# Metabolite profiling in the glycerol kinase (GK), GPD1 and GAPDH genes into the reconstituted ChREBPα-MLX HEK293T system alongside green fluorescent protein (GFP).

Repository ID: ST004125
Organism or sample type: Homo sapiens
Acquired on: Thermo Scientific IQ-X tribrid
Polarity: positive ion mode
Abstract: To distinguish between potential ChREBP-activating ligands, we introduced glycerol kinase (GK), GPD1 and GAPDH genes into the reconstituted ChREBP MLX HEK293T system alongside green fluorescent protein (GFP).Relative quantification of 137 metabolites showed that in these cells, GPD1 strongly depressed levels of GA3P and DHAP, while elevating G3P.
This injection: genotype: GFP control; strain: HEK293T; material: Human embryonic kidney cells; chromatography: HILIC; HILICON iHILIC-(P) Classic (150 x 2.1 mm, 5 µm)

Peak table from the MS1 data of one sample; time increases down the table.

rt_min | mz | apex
11.73 | 187.126 | 1.1e5
11.73 | 714.979 | 6.3e4
11.73 | 857.572 | 5.5e4
11.73 | 421.174 | 4.0e4
11.76 | 373.245 | 1.6e5
11.76 | 298.188 | 9.5e4
11.76 | 779.976 | 3.6e4
11.79 | 779.429 | 8.5e4
11.79 | 714.895 | 8.5e4
11.79 | 714.477 | 8.2e4
11.79 | 779.794 | 6.7e4
11.79 | 857.673 | 3.8e4
11.81 | 714.645 | 1.5e5
11.89 | 988.708 | 4.5e4
11.89 | 426.272 | 4.0e4
11.92 | 213.640 | 4.7e5
11.92 | 199.085 | 4.4e4
11.95 | 144.102 | 5.7e5
11.95 | 72.081 | 1.8e5
11.97 | 485.309 | 7.5e4
12.00 | 188.140 | 3.4e5
12.00 | 428.038 | 5.9e4
12.00 | 98.097 | 5.4e4
12.05 | 199.132 | 1.6e5
12.05 | 208.635 | 5.3e4
12.13 | 186.124 | 1.5e5
12.13 | 176.876 | 4.4e4
12.16 | 255.098 | 3.9e5
12.16 | 160.902 | 6.4e4
12.35 | 162.113 | 7.8e4
12.35 | 487.214 | 3.9e4
12.35 | 204.123 | 3.7e4
12.38 | 278.863 | 1.3e5
12.38 | 274.960 | 6.9e4
12.38 | 306.077 | 6.4e4
12.38 | 262.889 | 6.2e4
12.38 | 316.819 | 4.7e4
12.38 | 300.845 | 4.1e4
12.40 | 123.594 | 5.1e4
12.43 | 247.179 | 5.9e4
12.53 | 216.632 | 6.1e5
12.53 | 432.257 | 6.5e4
12.53 | 212.106 | 3.4e4
12.56 | 228.089 | 6.5e4
12.59 | 147.106 | 1.8e5
12.59 | 100.076 | 1.7e5
12.59 | 117.102 | 9.9e4
12.59 | 84.083 | 7.9e4
12.59 | 191.077 | 5.3e4
12.59 | 130.094 | 3.8e4
12.59 | 210.109 | 3.5e4
12.61 | 129.102 | 6.9e5
12.61 | 99.092 | 5.6e5
12.61 | 85.065 | 1.4e5
12.61 | 101.107 | 8.0e4
12.61 | 228.110 | 6.7e4
12.61 | 82.065 | 6.2e4
12.61 | 112.076 | 4.7e4
12.61 | 207.092 | 4.0e4
12.64 | 185.069 | 4.0e5
12.64 | 194.085 | 3.9e5
12.64 | 104.107 | 2.3e5
12.64 | 148.110 | 2.1e5
12.64 | 130.092 | 9.8e4
12.64 | 207.051 | 9.5e4
12.64 | 223.025 | 8.1e4
12.64 | 169.095 | 7.6e4
12.64 | 147.104 | 7.5e4
12.64 | 174.124 | 6.5e4
12.64 | 130.082 | 5.8e4
12.64 | 84.084 | 4.8e4
12.64 | 315.188 | 4.7e4
12.64 | 200.637 | 3.8e4
12.66 | 147.117 | 4.0e5
12.66 | 130.089 | 2.1e5
12.66 | 228.113 | 6.7e4
12.66 | 228.087 | 6.3e4
12.66 | 546.300 | 6.3e4
12.66 | 340.191 | 5.6e4
12.66 | 245.143 | 4.0e4
12.66 | 111.092 | 3.4e4
12.69 | 250.082 | 6.9e4
12.69 | 234.077 | 5.8e4
12.72 | 250.051 | 3.6e5
12.72 | 188.140 | 2.2e5
12.72 | 266.056 | 1.8e5
12.74 | 366.194 | 9.0e4
12.77 | 157.170 | 1.7e5
12.77 | 330.676 | 8.9e4
12.77 | 302.165 | 6.2e4
12.77 | 120.102 | 6.0e4
12.82 | 337.900 | 1.7e5
12.90 | 175.109 | 8.3e4
12.95 | 175.110 | 1.3e5
12.95 | 175.112 | 1.3e5
12.98 | 112.087 | 4.1e5
12.98 | 176.116 | 2.4e5
12.98 | 386.208 | 2.0e5
12.98 | 70.065 | 1.7e5
12.98 | 145.109 | 1.5e5
12.98 | 402.212 | 9.3e4
12.98 | 158.093 | 9.1e4
12.98 | 129.114 | 9.0e4
12.98 | 174.088 | 7.5e4
12.98 | 197.101 | 5.6e4
12.98 | 146.093 | 5.1e4
12.98 | 157.109 | 4.9e4
12.98 | 349.231 | 4.6e4
12.98 | 173.104 | 4.3e4
12.98 | 368.197 | 3.7e4
13.01 | 213.075 | 1.1e5
13.01 | 175.131 | 5.9e4
13.03 | 732.554 | 5.3e4
13.06 | 132.077 | 3.4e5
13.06 | 230.635 | 5.0e4
13.09 | 786.602 | 4.3e4
13.11 | 760.586 | 1.2e5
13.27 | 144.113 | 8.1e4
13.33 | 74.097 | 6.3e5
13.35 | 252.164 | 4.3e5
13.46 | 417.867 | 3.4e4
13.62 | 421.175 | 3.4e4
13.73 | 74.097 | 5.9e5
13.78 | 113.107 | 3.5e4
13.97 | 104.082 | 6.1e4
14.11 | 188.176 | 2.2e5
14.11 | 144.102 | 4.6e4
14.19 | 732.555 | 4.4e4
14.21 | 146.165 | 5.7e4
14.46 | 94.930 | 6.6e4
14.48 | 176.876 | 7.5e4
14.57 | 355.156 | 3.9e4
14.62 | 160.902 | 1.6e5
14.65 | 200.894 | 4.0e4
14.67 | 144.928 | 3.5e5
14.67 | 266.866 | 4.2e4
14.70 | 128.954 | 6.9e5
14.75 | 140.972 | 6.2e4
14.78 | 250.082 | 9.1e4
14.83 | 128.947 | 1.9e5
14.83 | 226.905 | 6.3e4
14.86 | 234.078 | 1.2e5
14.86 | 292.877 | 7.3e4
14.86 | 128.946 | 5.6e4
14.86 | 212.033 | 5.3e4
14.88 | 168.954 | 9.8e4
14.88 | 87.977 | 7.7e4
14.88 | 356.914 | 7.6e4
14.91 | 954.686 | 1.5e5
14.91 | 106.972 | 1.4e5
14.91 | 800.813 | 1.2e5
14.91 | 884.795 | 1.1e5
14.91 | 990.760 | 1.1e5
14.91 | 968.777 | 9.6e4
14.91 | 910.723 | 9.5e4
14.91 | 274.936 | 9.2e4
14.91 | 234.929 | 8.0e4
14.91 | 895.787 | 7.3e4
14.91 | 864.786 | 7.0e4
14.91 | 866.732 | 6.5e4
14.91 | 311.220 | 6.5e4
14.91 | 959.758 | 6.0e4
14.91 | 948.768 | 5.8e4
14.91 | 875.776 | 5.6e4
14.91 | 976.669 | 5.2e4
14.91 | 156.985 | 4.6e4
14.91 | 937.778 | 4.5e4
14.91 | 749.804 | 4.2e4
14.91 | 142.967 | 4.2e4
14.91 | 709.786 | 4.1e4
14.91 | 842.805 | 4.1e4
14.91 | 696.822 | 3.9e4
14.91 | 634.820 | 3.5e4
14.93 | 592.804 | 6.7e5
14.93 | 530.830 | 5.9e5
14.93 | 614.812 | 4.7e5
14.93 | 486.865 | 4.0e5
14.93 | 592.830 | 3.7e5
14.93 | 354.896 | 3.6e5
14.93 | 698.795 | 3.5e5
14.93 | 676.812 | 3.5e5
14.93 | 782.777 | 3.0e5
14.93 | 804.759 | 3.0e5
14.93 | 764.740 | 2.9e5
14.93 | 654.831 | 2.8e5
14.93 | 906.777 | 2.3e5
14.93 | 826.741 | 2.3e5
14.93 | 420.868 | 2.3e5
14.93 | 742.758 | 2.1e5
14.93 | 698.768 | 1.8e5
14.93 | 716.831 | 1.6e5
14.93 | 548.866 | 1.6e5
14.93 | 822.795 | 1.6e5
14.93 | 250.950 | 1.5e5
14.93 | 928.759 | 1.4e5
14.93 | 84.911 | 1.4e5
14.93 | 738.813 | 1.3e5
14.93 | 932.705 | 1.3e5
14.93 | 316.922 | 1.2e5
14.93 | 760.795 | 9.8e4
14.93 | 848.723 | 9.2e4
14.93 | 950.741 | 8.9e4
14.93 | 870.705 | 6.9e4
14.93 | 422.886 | 6.8e4
14.93 | 917.769 | 6.3e4
14.93 | 86.909 | 6.3e4
14.93 | 833.786 | 6.1e4
14.93 | 780.804 | 6.1e4
14.93 | 791.794 | 5.5e4
14.93 | 811.804 | 5.5e4
14.93 | 853.795 | 5.3e4
14.93 | 727.822 | 5.0e4
14.93 | 462.879 | 5.0e4
14.93 | 665.823 | 4.5e4
14.93 | 656.804 | 4.4e4
14.93 | 332.870 | 4.4e4
14.93 | 667.795 | 4.2e4
14.93 | 886.769 | 4.2e4
14.93 | 802.786 | 4.0e4
14.93 | 866.762 | 3.9e4
14.93 | 687.803 | 3.5e4
14.93 | 685.831 | 3.5e4
14.93 | 939.749 | 3.4e4
14.93 | 718.804 | 3.4e4
14.93 | 908.749 | 3.4e4
14.96 | 252.929 | 5.3e5
14.96 | 508.848 | 4.2e5
14.96 | 570.848 | 3.8e5
14.96 | 720.776 | 3.3e5
14.96 | 464.884 | 3.0e5
14.96 | 212.936 | 2.7e5
14.96 | 526.884 | 1.8e5
14.96 | 632.849 | 1.8e5
14.96 | 844.777 | 1.0e5
14.96 | 102.974 | 9.1e4
14.96 | 358.894 | 9.0e4
14.96 | 769.813 | 5.3e4
14.96 | 830.783 | 4.5e4
14.96 | 694.849 | 4.2e4
14.96 | 888.743 | 4.1e4
14.96 | 358.919 | 4.0e4
14.96 | 136.048 | 3.8e4
14.96 | 897.760 | 3.6e4
14.96 | 85.220 | 3.6e4
14.98 | 104.992 | 1.5e5
14.98 | 234.932 | 1.1e5
14.98 | 914.766 | 5.2e4
14.98 | 903.774 | 4.0e4
14.98 | 234.900 | 3.9e4
14.98 | 872.773 | 3.9e4
15.01 | 168.939 | 8.1e4
15.01 | 128.964 | 6.5e4
15.01 | 157.084 | 5.8e4
15.01 | 864.698 | 4.7e4
15.03 | 608.778 | 3.8e5
15.03 | 674.750 | 3.1e5
15.03 | 546.804 | 3.1e5
15.03 | 128.958 | 2.7e5
15.03 | 630.786 | 2.6e5
15.03 | 652.768 | 2.6e5
15.03 | 128.961 | 2.3e5
15.03 | 524.822 | 2.3e5
15.03 | 128.960 | 2.2e5
15.03 | 608.805 | 1.9e5
15.03 | 714.769 | 1.9e5
15.03 | 436.842 | 1.8e5
15.03 | 736.751 | 1.8e5
15.03 | 692.786 | 1.7e5
15.03 | 780.715 | 1.6e5
15.03 | 820.733 | 1.5e5
15.03 | 586.822 | 1.5e5
15.03 | 670.805 | 1.5e5
15.03 | 798.751 | 1.3e5
15.03 | 758.733 | 1.1e5
15.03 | 842.715 | 1.1e5
15.03 | 922.751 | 9.4e4
15.03 | 648.823 | 9.2e4
15.03 | 168.956 | 8.9e4
15.03 | 714.742 | 8.6e4
15.03 | 970.663 | 6.7e4
15.03 | 838.769 | 6.5e4
15.03 | 948.680 | 6.4e4
15.03 | 816.787 | 6.1e4
15.03 | 754.787 | 5.7e4
15.03 | 776.768 | 5.7e4
15.03 | 944.733 | 5.5e4
15.03 | 732.805 | 5.3e4
15.03 | 926.697 | 4.7e4
15.03 | 860.752 | 4.4e4
15.03 | 986.638 | 4.3e4
15.03 | 900.769 | 4.3e4
15.03 | 984.751 | 4.0e4
15.03 | 168.958 | 4.0e4
15.03 | 960.707 | 3.9e4
15.03 | 966.715 | 3.8e4
15.06 | 418.857 | 3.7e5
15.06 | 440.839 | 3.3e5
15.06 | 330.878 | 2.5e5
15.06 | 502.839 | 2.1e5
15.06 | 268.903 | 2.0e5
15.06 | 690.724 | 2.0e5
15.06 | 128.949 | 1.9e5
15.06 | 542.858 | 1.1e5
15.06 | 796.689 | 1.0e5
15.06 | 564.840 | 9.0e4
15.06 | 128.944 | 6.3e4
15.06 | 938.725 | 6.2e4
15.06 | 144.936 | 6.1e4
15.06 | 128.966 | 5.2e4
15.06 | 287.245 | 4.8e4
15.06 | 770.760 | 4.6e4
15.06 | 250.877 | 4.5e4
15.06 | 144.915 | 3.5e4
15.06 | 876.725 | 3.4e4
15.08 | 584.760 | 4.8e5
15.08 | 624.752 | 2.1e5
15.08 | 668.742 | 2.1e5
15.08 | 562.777 | 2.0e5
15.08 | 646.760 | 1.7e5
15.08 | 480.858 | 1.4e5
15.08 | 708.760 | 1.2e5
15.08 | 752.725 | 1.1e5
15.08 | 624.779 | 1.1e5
15.08 | 730.743 | 1.1e5
15.08 | 836.707 | 1.1e5
15.08 | 814.725 | 9.0e4
15.08 | 858.689 | 8.4e4
15.08 | 774.706 | 6.7e4
15.08 | 730.715 | 6.6e4
15.08 | 830.699 | 6.3e4
15.08 | 854.742 | 5.9e4
15.08 | 226.911 | 5.8e4
15.08 | 874.662 | 5.4e4
15.08 | 332.896 | 5.2e4
15.08 | 670.741 | 3.8e4
15.08 | 792.742 | 3.7e4
15.08 | 626.751 | 3.6e4
15.11 | 518.788 | 4.8e5
15.11 | 312.893 | 2.8e5
15.11 | 456.813 | 2.6e5
15.11 | 684.716 | 1.7e5
15.11 | 540.795 | 1.4e5
15.11 | 706.698 | 1.3e5
15.11 | 640.726 | 1.2e5
15.11 | 686.778 | 1.0e5
15.11 | 602.796 | 9.9e4
15.11 | 746.717 | 9.3e4
15.11 | 724.734 | 9.3e4
15.11 | 580.814 | 8.7e4
15.11 | 768.698 | 8.7e4
15.11 | 852.680 | 8.1e4
15.11 | 664.795 | 7.9e4
15.11 | 812.663 | 7.4e4
15.11 | 452.816 | 6.5e4
15.11 | 790.680 | 5.8e4
15.11 | 266.923 | 4.9e4
15.11 | 748.778 | 4.5e4
15.11 | 686.714 | 3.5e4
15.13 | 494.769 | 7.0e5
15.13 | 350.849 | 6.1e5
15.13 | 534.762 | 3.5e5
15.13 | 600.734 | 3.5e5
15.13 | 434.831 | 2.8e5
15.13 | 616.708 | 2.4e5
15.13 | 228.910 | 2.4e5
15.13 | 578.751 | 1.9e5
15.13 | 700.690 | 1.4e5
15.13 | 496.832 | 1.4e5
15.13 | 518.813 | 1.4e5
15.13 | 662.734 | 1.4e5
15.13 | 678.708 | 1.3e5
15.13 | 558.832 | 1.1e5
15.13 | 640.753 | 1.1e5
15.13 | 702.752 | 1.1e5
15.13 | 722.672 | 1.0e5
15.13 | 556.770 | 1.0e5
15.13 | 352.847 | 9.2e4
15.13 | 346.851 | 9.0e4
15.13 | 762.691 | 8.4e4
15.13 | 618.770 | 8.4e4
15.13 | 536.760 | 8.0e4
15.13 | 656.700 | 7.8e4
15.13 | 740.708 | 7.8e4
15.13 | 784.673 | 7.6e4
15.13 | 680.770 | 7.0e4
15.13 | 786.734 | 5.8e4
15.13 | 806.654 | 5.6e4
15.13 | 828.637 | 5.1e4
15.13 | 868.654 | 4.9e4
15.13 | 348.869 | 4.7e4
15.13 | 596.724 | 4.5e4
15.13 | 702.688 | 4.3e4
15.13 | 890.636 | 4.3e4
15.13 | 886.686 | 4.1e4
15.16 | 510.743 | 5.0e5
15.16 | 240.887 | 3.3e5
15.16 | 80.954 | 2.7e5
15.16 | 328.867 | 2.6e5
15.16 | 550.736 | 2.4e5
15.16 | 450.805 | 2.3e5
